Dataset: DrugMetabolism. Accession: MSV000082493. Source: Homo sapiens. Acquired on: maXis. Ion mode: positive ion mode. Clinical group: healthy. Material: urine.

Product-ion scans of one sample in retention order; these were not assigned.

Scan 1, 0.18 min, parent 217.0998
strong (>30%): 84.9528 105.0297 125.9806 143.9943 147.0407 162.0050 195.0483 198.9356 215.0223
medium (5-30%): 83.0450 85.9631 86.9863 142.9460 144.9912 160.9888 161.9459 165.1070 170.9494 172.1325 174.9950 187.1173 189.0766 190.9143 194.9611 197.0132 199.9467 202.1466 206.9664

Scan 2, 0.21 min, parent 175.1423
strong (>30%): 175.1433
medium (5-30%): 84.0753 94.0603 114.0574 130.0849 130.1272 149.0081
weak (<5%): 117.0725 134.8826 158.0851

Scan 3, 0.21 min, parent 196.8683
strong (>30%): 80.9429 83.0186 136.0483 136.9344 138.9215 153.9538 154.9408 159.0219 190.9683 191.0085
medium (5-30%): 136.9568 177.0168

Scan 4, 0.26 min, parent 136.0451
strong (>30%): 136.0454
medium (5-30%): 76.0678
weak (<5%): 116.9944

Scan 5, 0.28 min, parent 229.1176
strong (>30%): 229.1176
medium (5-30%): 132.0625 169.0318
weak (<5%): 114.0596 115.0666 116.0679 142.0658 142.0829 155.0426 166.1025 170.0676 181.0901 187.1743 207.0298

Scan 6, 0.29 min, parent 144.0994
strong (>30%): 144.0995
medium (5-30%): 98.0922
weak (<5%): 84.0762 142.0846

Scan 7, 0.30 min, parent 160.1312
strong (>30%): 160.1312
medium (5-30%): 142.0838
weak (<5%): 83.0416 98.0574 101.0555 102.0566 103.0306 142.0548 143.0862 149.0370

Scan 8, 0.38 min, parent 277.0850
strong (>30%): 114.0506
medium (5-30%): 86.0555 122.0231 164.0341 216.0304 262.0375
weak (<5%): 115.0524 116.0692

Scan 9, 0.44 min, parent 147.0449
strong (>30%): 86.0552
medium (5-30%): 87.0403 87.0597 119.0124 147.0458
weak (<5%): 128.0674

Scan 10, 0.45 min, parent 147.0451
strong (>30%): 86.0555 147.0451
medium (5-30%): 87.0390 119.0122
weak (<5%): 87.0579 104.0724

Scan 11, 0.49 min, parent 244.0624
strong (>30%): 132.0606 181.0703 244.0652
medium (5-30%): 145.0495 163.0580 168.0641 182.0759 238.0550
weak (<5%): 86.0924 113.0062 126.0500 139.0583 150.0538 152.0561 152.9518 158.0832 161.0649 164.0643 166.0455 176.9804 183.0631 183.0885 184.0643 217.0450 226.1842 232.9938 235.0544 242.1601

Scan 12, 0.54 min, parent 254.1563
strong (>30%): 195.1105 254.1597
medium (5-30%): 127.1196 130.0848 155.0290 167.1156 196.1201 212.1303 232.9531 237.1280
weak (<5%): 83.0582 101.0419 118.0259 130.0522 148.0455 181.9942 185.1065 192.0497 194.1379 194.9983 200.0446 211.0419 231.9260 232.0772 239.1498

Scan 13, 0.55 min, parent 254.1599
strong (>30%): 195.1115 254.1584
medium (5-30%): 238.1360
weak (<5%): 87.0397 113.9573 125.0629 130.0828 136.9303 148.1076 163.0816 164.0251 164.9991 165.0238 167.1120 176.0688 183.0520 190.9532 194.1264 195.0808 196.1158 212.1425 231.1073 232.9833 237.1107 237.1677 238.9332 240.1527 245.0567

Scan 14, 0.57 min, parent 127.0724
strong (>30%): 81.0649 109.0616 127.0715
weak (<5%): 79.0502 84.9555

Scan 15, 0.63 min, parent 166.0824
strong (>30%): 120.0776 166.0837
medium (5-30%): 149.0580
weak (<5%): 110.0308 121.0799 131.0456

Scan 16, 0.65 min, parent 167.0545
strong (>30%): 167.0545
medium (5-30%): 120.0775
weak (<5%): 110.0309 121.0799 149.0553

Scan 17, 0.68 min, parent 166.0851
strong (>30%): 120.0773 166.0838
medium (5-30%): 121.0808 149.0576
weak (<5%): 131.0460

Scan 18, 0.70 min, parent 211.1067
strong (>30%): 211.1064
medium (5-30%): 129.0152 137.0209 170.0761 185.1037
weak (<5%): 87.0384 107.0719 114.0560 122.0671 125.9807 129.0426 147.0225 148.0107 162.0079 168.0291 175.0890 184.0618 186.0862 192.0623 194.0817 195.0372 204.9622 207.0276

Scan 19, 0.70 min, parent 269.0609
strong (>30%): 180.0112
medium (5-30%): 126.0851 163.1154 172.9435 175.0188 181.0110 189.0044 233.0660 236.1096 251.1348 269.0572
weak (<5%): 100.0720 106.0256 148.0409 170.0948 179.9827 180.9801 182.0026 188.0732 197.0846 197.1111 226.1158

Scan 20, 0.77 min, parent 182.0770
strong (>30%): 182.0757
medium (5-30%): 107.0504 122.9788 125.0791 141.9583 159.9623
weak (<5%): 142.0853 143.9410

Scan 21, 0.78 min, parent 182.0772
strong (>30%): 182.0771
medium (5-30%): 122.0497 128.0367 158.9749 159.9685 166.0664 178.9866
weak (<5%): 98.9393 107.0783 139.9505 141.9518 169.0314 170.9607

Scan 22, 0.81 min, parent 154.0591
strong (>30%): 112.0476 154.0598
medium (5-30%): 95.0191 109.0605 113.0495 127.0827 131.9701 139.0437 152.0556

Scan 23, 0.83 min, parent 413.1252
strong (>30%): 136.0580 413.1292
medium (5-30%): 97.0219 134.0239 137.0568 154.0900 155.0151 162.0174 164.0327 165.0660 172.0386 214.0457 218.0421 227.1092 242.0507 260.0586 273.0043 278.0699 340.2343 347.4217 411.1856
weak (<5%): 98.0161 100.0568 147.0434 169.9862 219.0248 253.0817 262.0564

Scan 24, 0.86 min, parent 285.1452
strong (>30%): 154.0589 180.1001
medium (5-30%): 112.0482 128.0668 130.0767 136.0771 166.0855 171.0549 195.0766 200.9091 205.9300 214.0123 225.1219 226.0679 227.0423 227.1081 228.1024 231.0542 241.1186 261.9865 268.1553 283.1664 285.1414

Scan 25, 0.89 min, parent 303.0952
strong (>30%): 303.0975
medium (5-30%): 153.0145 201.1253 229.1192
weak (<5%): 86.0864 107.0437 112.0141 116.0384 118.0827 123.0485 141.0193 143.0779 151.0202 151.0507 170.0605 181.0462 199.0137 214.0386 224.0440 228.0289 239.1591 253.9419 257.0863 268.9946 286.0629

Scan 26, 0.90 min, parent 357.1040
strong (>30%): 181.0703
medium (5-30%): 182.0761 223.0827 247.0802 339.0940 357.1066

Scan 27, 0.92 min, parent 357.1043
strong (>30%): 181.0703
medium (5-30%): 182.0751 223.0809 247.0822 339.0895 357.1041
weak (<5%): 190.0591 321.0857

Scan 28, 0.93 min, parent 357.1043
strong (>30%): 181.0706
medium (5-30%): 182.0714 223.0826 247.0825 357.1085
weak (<5%): 339.1054

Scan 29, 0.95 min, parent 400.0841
strong (>30%): 192.0325
medium (5-30%): 138.9636 154.9319 163.0784 193.0337 205.0852 209.0585 251.1075 271.1442 279.0689 284.0229 331.0124 361.2000 363.1248
weak (<5%): 355.9955

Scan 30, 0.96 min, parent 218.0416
strong (>30%): 218.0434
medium (5-30%): 90.0475 126.0170 131.0604 134.9599 159.9579 178.9931 184.0950 204.9972

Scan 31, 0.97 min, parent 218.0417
strong (>30%): 218.0451
medium (5-30%): 108.0402 129.0801 171.0200 181.0847 183.1015 202.1104 209.0673
weak (<5%): 102.0409

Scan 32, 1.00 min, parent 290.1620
strong (>30%): 290.1586
medium (5-30%): 85.0241 129.0509 213.0733 231.0854
weak (<5%): 86.0562 103.0325 109.0211 121.0131 127.0509 130.0552 144.1011 157.0296 170.0213 170.0595 210.9533 213.1084 214.0768 232.0810 238.1159 248.9695 266.2783 271.0522 272.0740 272.1579 273.0378

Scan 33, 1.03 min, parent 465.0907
strong (>30%): 313.1070 344.0731 465.0874
medium (5-30%): 121.0264 161.0893 224.0830 232.1554 239.1126 254.0922 269.1182 271.0927 272.0947 282.9724 286.0511 289.9816 298.0866 310.0650 312.0845 314.3186 327.0173 345.0785 417.0393 419.0825
weak (<5%): 120.9607 185.0697 205.0270 299.0840 325.8431

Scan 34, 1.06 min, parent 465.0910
strong (>30%): 254.0898 298.0811 313.1063 344.0690 465.0902
medium (5-30%): 127.0368 140.0136 238.0966 239.1036 245.0461 247.1311 268.0796 271.0976 295.0952 299.0855 312.1000 314.1071 345.0540 380.9411
weak (<5%): 191.0828 213.0965 252.0996 267.0154 282.0897 303.0906 313.0467 346.0716 367.9087

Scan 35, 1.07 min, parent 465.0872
strong (>30%): 298.0834 313.1057 344.0706 465.0917
medium (5-30%): 127.0337 132.0652 191.0824 203.0182 206.0269 218.9742 224.0815 225.0734 232.1469 239.1062 248.9907 269.1146 271.0859 272.0983 282.0868 284.0953 299.0974 312.0898 313.0492 314.1066 387.0651 405.0368 423.8839 445.1986

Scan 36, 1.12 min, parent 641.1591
strong (>30%): 199.0198 332.0741
medium (5-30%): 149.0609 184.0924 191.0748 192.8879 218.0343 269.3199 298.0808 312.0979 326.1485 328.6559 330.9729 332.1447 332.9961 333.0957 334.0857 337.1018 353.0327 354.0262 383.9554 420.9919 437.9608 442.1477 444.8541 461.7375 518.0626 524.0448

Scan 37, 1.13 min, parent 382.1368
strong (>30%): 136.0600
medium (5-30%): 123.0711 134.0556 137.0656 138.0573 189.0901 229.9738 250.0710 261.0289 285.0761 301.0106 319.0372 339.2245 343.1915 347.0760 351.9705 364.9904 382.1373
weak (<5%): 286.0287

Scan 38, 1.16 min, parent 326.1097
strong (>30%): 134.0571 310.0919
medium (5-30%): 103.0293 106.0636 117.0880 135.0596 151.0334 158.0549 159.0336 194.0654 199.0607 200.0714 201.0561 236.0298 237.9942 238.0515 244.9103 246.0730 246.9902 256.0671 264.0885 274.0730 292.0826 299.0905 309.1485 311.0910 326.1079

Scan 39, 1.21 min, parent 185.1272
strong (>30%): 126.0883 185.1262
medium (5-30%): 125.1037 143.1146
weak (<5%): 127.0895

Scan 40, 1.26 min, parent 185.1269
strong (>30%): 126.0881 185.1270
medium (5-30%): 125.1040 143.1150
weak (<5%): 98.0555 127.0912 167.1149

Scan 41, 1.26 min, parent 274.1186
strong (>30%): 110.0683 156.0758 274.1203
medium (5-30%): 157.0783 228.1160 256.1090
weak (<5%): 91.0484 111.0492 111.0648 139.0486 176.0809 195.0645 214.0614 228.2376 229.1161 229.1403 231.0898 235.9542 236.9526 244.0473 255.1122 257.1503

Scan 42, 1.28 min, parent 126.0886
strong (>30%): 126.0870
medium (5-30%): 84.9545 87.0067 98.0539 99.0407
weak (<5%): 81.0653 85.0199 110.0389

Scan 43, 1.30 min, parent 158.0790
strong (>30%): 83.0454
medium (5-30%): 84.0482 106.9873 116.0639 116.9700

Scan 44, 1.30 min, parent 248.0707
strong (>30%): 134.0582
medium (5-30%): 111.0288 116.9517 118.0391 118.0685 125.0576 132.0395 132.1047 135.0615 150.1357 151.0817 151.1095 187.0692 188.9643 193.0681 201.0913 201.1262 212.0884 214.0173 219.0933 229.1102 235.7746 240.0396
weak (<5%): 187.9986 195.0180

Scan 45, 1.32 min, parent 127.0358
strong (>30%): 99.0399 127.0361
medium (5-30%): 81.0281 84.9544 111.0327
weak (<5%): 100.9048

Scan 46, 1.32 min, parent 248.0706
strong (>30%): 134.0574
medium (5-30%): 132.0405 135.0602 141.1007 156.0975 201.1231 212.0894
weak (<5%): 132.0960 151.0787 166.0853 167.0882 182.0792 187.1090 187.9928 214.0145 218.9498 229.1203 230.1029 240.0411 246.0813

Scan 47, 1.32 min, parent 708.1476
strong (>30%): 134.0571 151.0852 231.0418 248.0712
medium (5-30%): 154.0205 156.0384 211.1275 235.9964 247.1299 249.0811 250.0720 252.9962 253.0238 257.9845 287.0768 289.1125 339.0742 359.0121 393.0392 402.0361 403.0292 421.0309 425.8442 458.1737 461.0781 518.0662 536.0786 705.9864

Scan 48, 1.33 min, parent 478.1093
strong (>30%): 134.0568 151.0838
medium (5-30%): 151.1087 160.0091 231.0263 231.2180 242.0378 247.1290 248.0736 249.0588 259.9638 284.0478 320.0917 339.0943 354.0263 358.0961 421.0436 422.0278
weak (<5%): 135.0606 152.0835 187.9983 337.1085 356.0564 370.0330 385.0103 403.0249 427.0437

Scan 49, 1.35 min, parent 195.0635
strong (>30%): 153.0521 195.0632
medium (5-30%): 119.0462 125.0564 133.0787 177.0567
weak (<5%): 93.0251 110.0409 132.0372 151.0750

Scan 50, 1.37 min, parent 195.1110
strong (>30%): 153.0521 195.1124
medium (5-30%): 93.0298 98.0531 125.0566 154.0523
weak (<5%): 82.0588 121.0267 134.0954 151.0732 177.0531

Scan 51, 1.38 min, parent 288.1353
strong (>30%): 288.1334
medium (5-30%): 96.0604 109.0721 126.0992 156.0359 242.1090 243.0969 244.1494
weak (<5%): 129.0163 140.1087 153.0667 170.0869 183.0585 243.1452 253.0702 271.0829
